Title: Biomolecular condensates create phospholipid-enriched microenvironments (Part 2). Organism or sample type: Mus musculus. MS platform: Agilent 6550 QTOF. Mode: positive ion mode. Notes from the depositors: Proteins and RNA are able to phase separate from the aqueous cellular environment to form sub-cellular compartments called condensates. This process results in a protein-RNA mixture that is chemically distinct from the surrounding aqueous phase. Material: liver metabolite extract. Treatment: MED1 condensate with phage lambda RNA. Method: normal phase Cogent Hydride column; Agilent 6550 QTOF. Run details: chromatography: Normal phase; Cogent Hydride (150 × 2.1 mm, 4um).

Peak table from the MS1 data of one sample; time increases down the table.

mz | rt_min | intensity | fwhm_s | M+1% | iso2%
297.1 | 8.88 | 1.9e4 | 4 | - | -
291.1 | 9.00 | 3.0e4 | 5 | - | -
174.1 | 9.00 | 2.4e4 | 9 | - | -
147.1 | 9.00 | 2.3e4 | 5 | - | -
356.1 | 9.03 | 2.2e4 | 4 | - | -
852.2 | 9.03 | 2.1e4 | 12 | - | -
482.1 | 9.06 | 2.5e4 | 5 | - | -
146.0 | 9.10 | 2.0e4 | 6 | - | -
834.5 | 9.11 | 2.3e4 | 7 | - | -
286.1 | 9.11 | 2.2e4 | 7 | - | -
407.2 | 9.13 | 2.2e4 | 4 | - | -
173.1 | 9.15 | 2.2e4 | 49 | - | -
324.1 | 9.15 | 2.1e4 | 8 | - | -
269.2 | 9.18 | 2.0e4 | 9 | - | -
213.2 | 9.18 | 1.8e4 | 12 | - | -
730.5 | 9.20 | 2.4e4 | 5 | - | -
241.2 | 9.20 | 2.2e4 | 51 | - | -
227.2 | 9.20 | 1.9e4 | 31 | - | -
440.1 | 9.21 | 1.9e4 | 5 | - | -
255.2 | 9.23 | 2.0e4 | 23 | - | -
360.2 | 9.26 | 3.3e4 | 5 | - | -
316.2 | 9.26 | 1.5e4 | 6 | - | -
532.3 | 9.28 | 3.0e4 | 10 | - | -
430.4 | 9.28 | 2.5e4 | 8 | - | -
416.3 | 9.28 | 2.2e4 | 8 | - | -
444.3 | 9.28 | 2.1e4 | 6 | - | -
332.2 | 9.28 | 2.1e4 | 6 | - | -
418.3 | 9.28 | 1.8e4 | 7 | - | -
458.4 | 9.28 | 1.7e4 | 6 | - | -
346.2 | 9.29 | 3.1e4 | 8 | - | -
754.4 | 9.29 | 3.0e4 | 8 | - | -
376.2 | 9.29 | 3.0e4 | 9 | - | -
374.3 | 9.29 | 2.9e4 | 10 | - | -
388.3 | 9.29 | 2.7e4 | 10 | - | -
402.3 | 9.29 | 2.5e4 | 6 | - | -
416.3 | 9.29 | 2.5e4 | 8 | - | -
386.3 | 9.29 | 2.3e4 | 7 | - | -
388.3 | 9.29 | 2.2e4 | 7 | - | -
386.3 | 9.29 | 2.2e4 | 6 | - | -
145.1 | 9.29 | 2.1e4 | 12 | - | -
372.3 | 9.29 | 2.0e4 | 7 | - | -
404.3 | 9.29 | 1.9e4 | 7 | - | -
255.2 | 9.29 | 1.8e4 | 16 | - | -
418.3 | 9.29 | 1.8e4 | 4 | - | -
400.3 | 9.29 | 1.7e4 | 6 | - | -
188.1 | 9.29 | 1.7e4 | 8 | - | -
414.4 | 9.29 | 1.7e4 | 6 | - | -
488.4 | 9.29 | 1.7e4 | 6 | - | -
432.3 | 9.29 | 1.7e4 | 6 | - | -
428.3 | 9.29 | 1.6e4 | 4 | - | -
446.3 | 9.29 | 1.5e4 | 4 | - | -
472.4 | 9.29 | 1.5e4 | 4 | - | -
460.3 | 9.29 | 1.3e4 | 5 | - | -
360.2 | 9.31 | 3.4e4 | 7 | - | -
391.3 | 9.31 | 3.3e4 | 26 | - | -
174.1 | 9.31 | 3.2e4 | 12 | - | -
402.3 | 9.31 | 2.5e4 | 9 | - | -
647.1 | 9.31 | 2.3e4 | 6 | - | -
196.1 | 9.31 | 2.1e4 | 7 | - | -
430.3 | 9.31 | 2.1e4 | 8 | - | -
344.2 | 9.31 | 2.1e4 | 6 | - | -
358.3 | 9.31 | 2.1e4 | 7 | - | -
390.2 | 9.31 | 2.0e4 | 7 | - | -
444.4 | 9.31 | 2.0e4 | 6 | - | -
330.2 | 9.31 | 1.8e4 | 6 | - | -
374.3 | 9.31 | 1.7e4 | 7 | - | -
458.3 | 9.31 | 1.7e4 | 6 | - | -
372.3 | 9.31 | 1.7e4 | 6 | - | -
342.0 | 9.31 | 1.5e4 | 9 | - | -
400.3 | 9.31 | 1.4e4 | 5 | - | -
446.3 | 9.31 | 1.4e4 | 5 | - | -
358.1 | 9.33 | 2.2e4 | 8 | - | -
149.0 | 9.35 | 1.4e4 | 7 | - | -
703.0 | 9.39 | 1.7e4 | 4 | - | -
705.0 | 9.39 | 1.5e4 | 4 | - | -
227.2 | 9.41 | 2.1e4 | 9 | - | -
452.1 | 9.41 | 1.9e4 | 6 | - | -
206.1 | 9.43 | 2.7e4 | 5 | - | -
643.1 | 9.43 | 1.9e4 | 14 | - | -
283.2 | 9.46 | 1.6e4 | 4 | - | -
255.2 | 9.48 | 2.5e4 | 17 | - | -
701.0 | 9.48 | 1.9e4 | 7 | - | -
313.3 | 9.48 | 1.9e4 | 26 | - | -
271.2 | 9.48 | 1.9e4 | 25 | - | -
227.2 | 9.49 | 2.5e4 | 10 | - | -
297.3 | 9.49 | 1.6e4 | 8 | - | -
213.2 | 9.51 | 2.1e4 | 20 | - | -
299.3 | 9.51 | 1.9e4 | 26 | - | -
306.1 | 9.51 | 1.8e4 | 11 | - | -
274.1 | 9.51 | 1.7e4 | 23 | - | -
283.3 | 9.51 | 1.6e4 | 9 | - | -
415.2 | 9.51 | 1.6e4 | 12 | - | -
241.2 | 9.53 | 2.7e4 | 23 | - | -
285.2 | 9.53 | 2.0e4 | 16 | - | -
364.1 | 9.54 | 2.6e4 | 7 | - | -
269.2 | 9.54 | 2.4e4 | 20 | - | -
61.0 | 9.54 | 1.9e4 | 8 | - | -
262.1 | 9.54 | 1.8e4 | 8 | - | -
654.3 | 9.54 | 1.7e4 | 12 | - | -
210.1 | 9.54 | 1.5e4 | 7 | - | -
176.1 | 9.56 | 3.0e4 | 54 | - | -
333.1 | 9.56 | 2.4e4 | 4 | - | -
147.1 | 9.58 | 3.2e4 | 18 | - | -
121.1 | 9.58 | 2.8e4 | 49 | - | -
251.0 | 9.58 | 2.8e4 | 34 | - | -
279.1 | 9.59 | 2.8e4 | 6 | - | -
222.1 | 9.59 | 2.1e4 | 5 | - | -
134.1 | 9.61 | 2.5e4 | 5 | - | -
146.1 | 9.69 | 3.2e4 | 21 | - | -
656.1 | 9.71 | 2.8e4 | 4 | - | -
89.1 | 9.86 | 2.5e4 | 10 | - | -
210.1 | 9.89 | 2.9e4 | 5 | - | -
59.1 | 9.94 | 3.3e4 | 17 | - | -
318.3 | 9.94 | 2.8e4 | 6 | - | -
641.1 | 9.94 | 2.5e4 | 4 | - | -
176.1 | 9.97 | 2.4e4 | 4 | - | -
106.1 | 9.99 | 2.5e4 | 4 | - | -
340.1 | 10.11 | 2.4e4 | 5 | - | -
176.1 | 10.12 | 2.5e4 | 6 | - | -
59.1 | 10.14 | 2.9e4 | 8 | - | -
131.1 | 10.17 | 3.3e4 | 21 | - | -
306.1 | 10.21 | 2.7e4 | 7 | - | -
262.2 | 10.22 | 3.2e4 | 9 | - | -
351.2 | 10.24 | 2.6e4 | 9 | - | -
583.1 | 10.26 | 2.9e4 | 4 | - | -
161.1 | 10.35 | 2.7e4 | 9 | - | -
173.1 | 10.57 | 2.9e4 | 14 | - | -
174.1 | 10.57 | 2.8e4 | 7 | - | -
321.1 | 10.57 | 2.6e4 | 7 | - | -
129.1 | 10.57 | 2.6e4 | 8 | - | -
351.2 | 10.59 | 3.1e4 | 15 | - | -
329.1 | 10.59 | 2.7e4 | 4 | - | -
497.3 | 10.59 | 2.6e4 | 4 | - | -
565.1 | 11.12 | 2.7e4 | 4 | - | -
268.2 | 11.23 | 2.7e4 | 4 | - | -
191.1 | 11.30 | 3.4e4 | 7 | - | -
159.1 | 11.41 | 3.3e4 | 26 | - | -
173.1 | 11.41 | 3.1e4 | 29 | - | -
265.0 | 11.43 | 2.7e4 | 5 | - | -
321.1 | 11.46 | 2.2e4 | 16 | - | -
338.3 | 11.51 | 3.3e4 | 6 | - | -
196.1 | 11.54 | 3.3e4 | 11 | - | -
307.6 | 11.54 | 2.9e4 | 6 | - | -
224.1 | 11.54 | 2.8e4 | 15 | - | -
202.1 | 11.56 | 3.1e4 | 5 | - | -
166.1 | 11.56 | 2.9e4 | 4 | - | -
254.2 | 11.56 | 2.3e4 | 6 | - | -
224.2 | 11.56 | 1.9e4 | 10 | - | -
232.1 | 11.58 | 2.5e4 | 4 | - | -
153.1 | 11.58 | 1.8e4 | 5 | - | -
169.1 | 11.60 | 2.0e4 | 4 | - | -
210.2 | 11.63 | 2.6e4 | 12 | - | -
720.1 | 11.63 | 2.3e4 | 6 | - | -
192.2 | 11.64 | 3.0e4 | 4 | - | -
508.2 | 11.64 | 3.0e4 | 5 | - | -
357.2 | 11.74 | 1.7e4 | 14 | - | -
681.2 | 11.76 | 1.8e4 | 8 | - | -
739.2 | 11.79 | 2.1e4 | 7 | - | -
433.2 | 11.79 | 1.6e4 | 7 | - | -
350.2 | 11.81 | 1.7e4 | 10 | - | -
155.2 | 11.83 | 1.9e4 | 4 | - | -
274.2 | 11.83 | 1.6e4 | 6 | - | -
259.1 | 11.84 | 1.6e4 | 8 | - | -
249.2 | 11.88 | 1.4e4 | 4 | - | -
614.4 | 11.88 | 1.0e4 | 4 | - | -
905.1 | 11.89 | 1.3e4 | 4 | - | -
203.1 | 11.89 | 1.2e4 | 5 | - | -
343.3 | 11.89 | 1.1e4 | 6 | - | -
309.0 | 11.91 | 3.0e4 | 100 | - | -
168.1 | 11.93 | 3.0e4 | 7 | - | -
473.3 | 11.93 | 2.2e4 | 73 | - | -
317.1 | 11.94 | 1.8e4 | 96 | - | -
385.3 | 11.94 | 1.1e4 | 8 | - | -
695.4 | 11.96 | 2.5e4 | 100 | - | -
371.3 | 11.96 | 1.1e4 | 4 | - | -
921.2 | 11.99 | 2.8e4 | 35 | - | -
247.1 | 11.99 | 1.3e4 | 16 | - | -
636.4 | 12.04 | 1.4e4 | 6 | - | -
915.2 | 12.07 | 2.6e4 | 42 | - | -
60.0 | 12.09 | 1.6e4 | 54 | - | -
609.1 | 12.12 | 1.3e4 | 20 | - | -
165.1 | 12.17 | 1.7e4 | 6 | - | -
304.2 | 12.31 | 3.0e4 | 9 | - | -
366.2 | 12.32 | 1.9e4 | 65 | - | -
901.2 | 12.40 | 2.7e4 | 38 | - | -
222.1 | 12.47 | 1.7e4 | 33 | - | -
174.1 | 12.50 | 1.4e4 | 9 | - | -
148.1 | 12.52 | 2.6e4 | 8 | - | -
785.2 | 12.55 | 1.8e4 | 8 | - | -
159.1 | 12.57 | 3.3e4 | 38 | - | -
235.1 | 12.57 | 2.1e4 | 4 | - | -
915.2 | 12.98 | 1.8e4 | 31 | - | -
901.2 | 13.27 | 2.8e4 | 92 | - | -
332.2 | 13.37 | 2.1e4 | 4 | - | -
321.1 | 13.55 | 2.8e4 | 269 | - | -
329.1 | 13.56 | 2.8e4 | 93 | - | -
304.2 | 13.66 | 3.1e4 | 5 | - | -
159.1 | 13.71 | 2.1e4 | 17 | - | -
288.1 | 13.73 | 2.9e4 | 5 | - | -
100.1 | 13.96 | 3.3e4 | 9 | - | -
